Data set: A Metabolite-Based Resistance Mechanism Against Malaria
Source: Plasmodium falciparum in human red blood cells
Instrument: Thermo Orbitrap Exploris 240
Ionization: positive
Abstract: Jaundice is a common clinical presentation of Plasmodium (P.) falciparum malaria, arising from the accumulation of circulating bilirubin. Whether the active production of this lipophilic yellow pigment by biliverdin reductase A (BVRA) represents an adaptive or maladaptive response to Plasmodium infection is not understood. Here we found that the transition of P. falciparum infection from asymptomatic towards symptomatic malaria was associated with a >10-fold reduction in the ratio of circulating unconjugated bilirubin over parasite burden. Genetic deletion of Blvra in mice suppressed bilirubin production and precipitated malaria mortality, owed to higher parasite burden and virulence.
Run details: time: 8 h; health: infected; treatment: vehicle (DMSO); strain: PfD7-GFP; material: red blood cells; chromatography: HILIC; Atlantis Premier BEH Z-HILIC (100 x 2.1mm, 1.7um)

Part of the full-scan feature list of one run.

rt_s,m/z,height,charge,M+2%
530,117.138,1.2e5,-,-
532,184.985,3.3e5,-,-
532,303.883,6.4e4,-,-
533,171.149,2.1e5,-,-
533,129.102,1.5e5,1,-
533,278.123,1.1e5,1,-
533,253.121,5.7e4,-,-
534,143.154,1.7e5,-,-
534,176.029,1.4e5,-,-
534,86.060,1.0e5,-,-
534,283.062,6.3e4,-,-
534,267.088,6.3e4,-,-
535,100.112,1.5e5,-,-
536,247.128,1.1e5,-,-
537,509.247,1.6e5,1,-
537,378.178,9.9e4,-,-
537,144.138,8.1e4,-,-
537,244.028,7.7e4,-,-
537,249.155,7.2e4,-,-
537,233.078,5.9e4,-,-
537,323.083,5.8e4,-,-
538,416.197,5.1e5,1,-
538,176.040,4.5e5,-,-
538,307.110,2.9e5,1,-
538,102.127,2.7e5,-,-
538,438.179,2.5e5,1,-
538,406.131,2.1e5,1,-
538,247.140,2.0e5,1,-
538,247.108,1.8e5,-,-
538,192.014,1.4e5,-,-
538,422.105,1.0e5,1,-
538,547.266,9.7e4,-,-
538,329.091,9.0e4,-,-
538,569.248,6.7e4,-,-
538,400.159,5.7e4,-,-
539,136.048,4.2e5,1,-
539,384.149,1.0e5,-,-
539,388.253,6.0e4,-,-
540,184.985,3.8e5,-,-
540,162.112,1.1e5,-,-
540,264.143,6.6e4,-,-
540,380.336,5.9e4,-,-
541,133.073,4.9e5,1,-
541,195.122,2.6e5,-,-
541,186.981,1.5e5,-,-
541,385.053,8.9e4,-,-
541,232.002,7.0e4,-,-
541,269.957,6.2e4,-,-
541,298.981,6.2e4,-,-
541,253.984,5.9e4,-,-
542,152.022,1.6e5,-,-
542,295.128,8.6e4,-,-
542,277.104,8.5e4,-,-
542,132.080,3.2e5,-,-
542,120.065,1.2e5,-,-
542,394.352,6.7e4,1,-
543,94.062,2.3e5,-,-
543,134.019,6.2e4,-,-
544,114.066,4.6e5,-,-
545,368.219,9.3e4,-,-
547,317.145,8.4e4,-,-
548,118.086,4.2e5,-,-
548,263.082,2.8e5,-,-
550,75.093,6.1e4,-,-
551,114.066,4.6e5,-,-
551,115.123,4.6e5,-,-
551,113.107,4.4e5,-,-
551,129.066,3.5e5,-,-
551,122.081,6.1e4,-,-
552,126.022,1.5e5,-,-
552,102.055,1.3e5,-,-
552,180.003,1.2e5,-,-
553,217.118,3.1e5,-,-
553,124.079,3.0e5,-,-
553,164.029,2.7e5,-,-
553,182.165,2.4e5,-,-
553,217.129,1.0e5,-,-
553,89.107,6.0e4,-,-
554,115.123,5.2e5,-,-
554,129.066,4.2e5,1,-
554,74.095,1.9e5,-,-
554,156.149,1.1e5,-,-
555,494.811,3.9e5,1,-
555,470.811,2.0e5,-,-
555,303.883,1.5e5,-,-
555,511.837,1.1e5,-,-
555,492.815,7.9e4,-,-
555,487.837,6.4e4,-,-
555,512.821,6.3e4,-,-
555,535.837,6.3e4,-,-
555,374.301,6.1e4,-,-
556,114.066,4.6e5,-,-
556,113.107,4.4e5,-,-
556,118.086,4.3e5,-,-
556,263.087,6.8e4,-,-
558,184.180,2.8e5,-,-
558,100.112,1.7e5,1,-
559,102.127,2.5e5,-,-
559,206.102,6.7e4,-,-
559,159.149,5.8e4,-,-
561,194.117,4.1e5,-,-
561,226.951,9.0e4,-,-
561,265.202,7.4e4,-,-
562,139.123,3.9e5,-,-
562,116.107,1.0e5,-,-
562,251.185,6.3e4,-,-
563,130.159,3.1e5,1,-
563,102.127,2.6e5,-,-
563,439.181,7.5e4,1,-
564,494.811,3.1e5,-,-
564,195.122,2.8e5,-,-
564,375.321,1.4e5,-,-
564,470.811,1.3e5,-,-
564,303.883,1.3e5,-,-
564,511.837,9.1e4,-,-
564,210.196,8.9e4,1,-
564,393.338,6.5e4,-,-
564,708.510,6.0e4,1,-
565,171.149,2.1e5,-,-
565,385.128,1.0e5,1,-
567,72.081,3.0e5,-,-
567,242.925,6.6e4,-,-
567,508.002,6.2e4,-,-
567,194.117,3.6e5,-,-
567,305.148,1.2e5,-,-
567,147.168,7.0e4,-,-
568,240.180,1.5e5,-,-
568,256.175,1.1e5,-,-
569,184.985,4.6e5,-,-
569,114.066,4.3e5,-,-
569,102.127,2.7e5,-,-
569,88.075,2.7e5,-,-
569,248.090,6.3e4,-,-
570,74.097,3.8e5,-,-
570,247.108,1.8e5,-,-
570,203.223,1.7e5,-,-
570,368.219,9.7e4,1,-
571,299.043,4.4e5,-,-
571,284.206,1.4e5,-,-
571,332.981,9.4e4,-,-
571,287.080,6.9e4,-,-
572,494.811,2.3e5,-,-
572,114.091,1.6e5,-,-
572,74.098,1.5e5,-,-
572,470.811,1.4e5,-,-
572,228.195,1.0e5,-,-
572,360.004,9.1e4,-,-
572,424.363,7.0e4,-,-
572,427.991,6.0e4,-,-
573,327.129,1.8e5,-,-
573,616.175,1.3e5,-,-
573,543.149,9.5e4,-,-
573,186.221,5.8e4,-,-
574,537.142,2.7e5,-,-
574,298.154,1.4e5,-,-
574,317.007,1.3e5,-,-
574,166.086,1.0e5,-,-
574,559.123,6.8e4,-,-
574,245.114,6.6e4,-,-
575,114.066,4.5e5,-,-
575,555.105,2.3e5,-,-
575,775.239,2.0e5,-,-
575,298.162,1.5e5,-,-
575,278.060,9.5e4,-,-
575,629.726,8.8e4,2,-
575,189.123,8.0e4,-,-
575,543.193,7.0e4,-,-
575,173.092,6.9e4,-,-
576,172.067,4.3e5,-,-
576,748.274,3.9e5,2,-
576,629.225,2.5e5,1,-
576,268.104,2.1e5,-,-
576,199.180,1.8e5,-,-
576,518.159,1.7e5,-,-
576,793.203,1.6e5,-,-
576,167.012,1.1e5,-,-
577,81.921,3.7e5,-,-
577,756.259,2.9e5,-,-
577,537.115,2.5e5,-,-
577,775.213,1.6e5,-,-
577,336.052,1.4e5,-,-
578,312.195,4.8e5,-,-
578,410.165,2.9e5,-,-
578,538.118,1.7e5,-,-
578,734.277,5.1e5,2,-
578,239.128,4.9e5,-,-
578,239.079,4.0e5,-,-
578,88.075,2.2e5,-,-
579,503.200,5.5e5,-,-
579,477.175,4.6e5,-,-
579,521.241,3.6e5,1,-
579,864.820,3.2e5,2,-
579,295.025,2.8e5,-,-
579,243.105,2.8e5,-,-
579,856.332,2.5e5,-,-
579,292.017,2.2e5,-,-
579,221.095,2.1e5,-,-
579,167.154,1.8e5,-,-
579,872.306,1.8e5,-,-
579,60.027,1.4e5,-,-
580,286.159,3.1e5,-,-
580,186.981,3.0e5,-,-
580,225.126,1.1e5,-,-
581,847.342,2.2e5,-,-
582,539.117,3.7e5,-,-
582,769.216,3.2e5,-,-
582,774.219,3.1e5,-,-
582,131.118,2.0e5,-,-
582,735.779,2.0e5,-,-
582,60.027,1.8e5,-,-
583,772.223,5.6e5,-,-
583,99.091,4.6e5,-,-
583,119.302,4.0e5,-,-
583,846.341,3.9e5,2,-
583,768.213,3.5e5,-,-
583,237.090,2.7e5,-,-
583,759.339,2.7e5,-,-
583,242.098,2.7e5,-,-
583,119.301,1.8e5,-,-
583,79.590,1.8e5,-,-
584,760.360,4.4e5,-,-
584,152.037,3.4e5,-,-
584,99.090,3.0e5,-,-
585,735.277,3.3e5,-,-
585,481.195,2.8e5,-,-
585,241.093,2.6e5,-,-
586,239.057,5.1e5,-,-
586,265.102,3.9e5,-,-
586,864.320,3.5e5,-,-
586,501.191,3.2e5,-,-
586,541.114,2.3e5,-,-
586,615.226,1.8e5,-,-
586,485.226,1.4e5,-,-
587,132.102,5.3e5,-,-
587,745.772,3.2e5,2,-
587,247.128,3.1e5,-,-
587,502.185,2.4e5,-,-
588,618.736,3.1e5,-,-
588,522.262,1.3e5,-,-
589,184.985,5.2e5,-,-
589,385.174,4.9e5,-,-
589,759.265,3.4e5,-,-
589,285.139,2.9e5,-,-
589,116.070,2.8e5,-,-
589,194.117,2.7e5,-,-
589,167.154,2.0e5,-,-
589,748.274,1.7e5,-,-
589,166.086,9.1e4,-,-
590,521.167,4.5e5,-,-
590,537.142,2.1e5,-,-
590,302.114,2.0e5,-,-
590,298.154,1.6e5,-,-
590,283.069,5.1e5,1,-
590,299.043,3.3e5,-,-
590,616.175,1.1e5,-,-
590,162.112,1.1e5,-,-
590,274.092,1.1e5,-,-
590,217.104,9.9e4,-,-
590,422.105,9.8e4,-,-
590,132.077,8.9e4,-,-
590,125.071,7.5e4,-,-
590,460.276,7.2e4,-,-
590,210.110,6.5e4,-,-
590,424.362,6.5e4,-,-
590,559.123,6.3e4,-,-
591,72.081,3.1e5,-,-
591,64.016,2.6e5,-,-
591,129.102,2.1e5,-,-
591,279.686,2.0e5,2,-
591,406.131,1.9e5,-,-
591,368.219,1.1e5,1,-
591,198.119,9.3e4,-,-
591,384.149,6.1e4,-,-
592,113.107,4.8e5,-,-
592,88.075,2.6e5,-,-
592,79.021,7.4e4,-,-
592,145.170,7.2e4,-,-
593,69.045,7.2e4,-,-
594,247.108,4.8e5,-,-
594,184.180,2.7e5,-,-
594,182.165,1.9e5,-,-
594,74.095,1.4e5,-,-
595,76.039,2.9e5,-,-
595,312.191,1.2e5,-,-
595,185.164,5.8e4,-,-
596,118.086,5.0e5,-,-
596,203.223,3.7e5,-,-
596,154.134,2.6e5,-,-
596,305.303,2.1e5,-,-
596,199.121,1.3e5,-,-
596,256.175,1.2e5,-,-
596,117.138,9.6e4,-,-
597,116.070,1.8e5,-,-
597,359.091,1.5e5,1,-
597,74.098,1.4e5,-,-
597,210.196,1.1e5,-,-
597,472.239,9.0e4,-,-
598,337.109,1.1e5,-,-
598,233.078,6.1e4,-,-
599,167.021,9.5e4,-,-
599,147.071,9.1e4,-,-
599,527.141,6.5e4,-,-
600,225.126,3.7e5,1,-
600,171.149,2.4e5,-,-
600,148.073,2.0e5,-,-
600,147.080,2.0e5,-,-
600,207.014,2.0e5,1,9
600,315.127,2.0e5,1,-
600,250.095,1.6e5,-,-
600,349.065,1.2e5,-,-
600,495.134,1.0e5,-,-
600,234.121,1.0e5,-,-
600,477.161,8.9e4,-,-
600,290.965,7.2e4,-,-
600,262.128,7.2e4,-,-
600,293.084,7.1e4,-,-
600,505.160,6.9e4,-,-
601,152.031,1.8e5,-,-
601,277.104,7.8e4,-,-
601,373.042,7.3e4,-,-
601,293.145,6.2e4,-,-
602,245.993,2.5e5,-,-
602,492.125,2.5e5,1,-
602,346.056,2.4e5,-,-
602,101.071,2.3e5,-,-
602,514.107,2.1e5,1,-
602,149.080,1.9e5,-,-
602,151.047,1.9e5,-,-
602,252.144,1.8e5,-,-
602,191.114,7.6e4,-,-
602,244.022,7.1e4,-,-
602,331.092,6.0e4,-,-
602,638.194,5.9e4,-,-
602,371.046,1.8e5,-,-
602,682.158,7.0e4,-,-
609,115.123,4.3e5,-,-
609,143.154,1.3e5,-,-
609,144.138,7.5e4,-,-
609,269.160,6.4e4,-,-
610,139.123,3.1e5,-,-
610,184.180,2.3e5,-,-
610,83.060,2.3e5,-,-
610,75.093,6.8e4,-,-
611,494.811,1.9e5,1,-
611,303.883,7.5e4,-,-
611,470.811,7.1e4,-,-
612,231.977,1.2e5,-,-
612,438.378,6.7e4,-,-
614,102.127,2.9e5,-,-
614,318.025,1.6e5,-,-
614,472.060,5.8e4,-,-
614,113.107,4.4e5,-,-
614,87.055,3.2e5,-,-
614,284.106,1.6e5,1,-
614,155.042,1.4e5,-,-
614,343.015,8.0e4,-,-
614,321.033,7.6e4,-,-
615,225.126,2.7e5,-,-
615,192.998,1.4e5,-,-
615,331.059,1.2e5,-,-
615,171.016,9.4e4,-,-
615,434.127,7.6e4,-,-
616,132.102,3.6e5,-,-
616,177.024,3.5e5,1,-
616,247.108,3.4e5,1,7
616,700.860,2.3e5,2,-
616,88.075,2.2e5,-,-
616,110.057,1.4e5,-,-
616,277.061,9.3e4,-,-
616,88.039,8.6e4,-,-
616,104.107,7.3e4,-,-
616,303.060,7.2e4,-,-
616,537.194,6.8e4,-,-
617,118.122,6.1e4,-,-
618,60.044,1.5e5,-,-
618,291.014,8.7e4,-,-
618,103.123,6.8e4,-,-
619,194.117,4.5e5,-,-
619,72.081,3.1e5,-,-
619,159.149,5.9e4,-,-
619,365.105,5.8e4,-,-
620,368.219,6.3e4,-,-
620,150.013,5.8e4,-,-
621,508.002,9.1e4,-,-
623,890.645,6.6e4,-,-
624,64.016,2.0e5,-,-
624,116.107,1.1e5,-,-
625,245.113,3.4e5,1,-
626,231.097,2.4e5,-,-
627,189.134,1.9e5,-,-
627,195.154,1.3e5,-,-
627,276.155,7.7e4,-,-
627,277.068,6.1e4,-,-
630,247.057,1.5e5,-,-
634,593.344,1.9e5,2,-
635,220.105,6.4e4,-,-
636,88.075,2.4e5,-,-
636,203.223,7.7e4,-,-
637,433.092,1.0e5,-,-
637,427.075,7.1e4,-,-
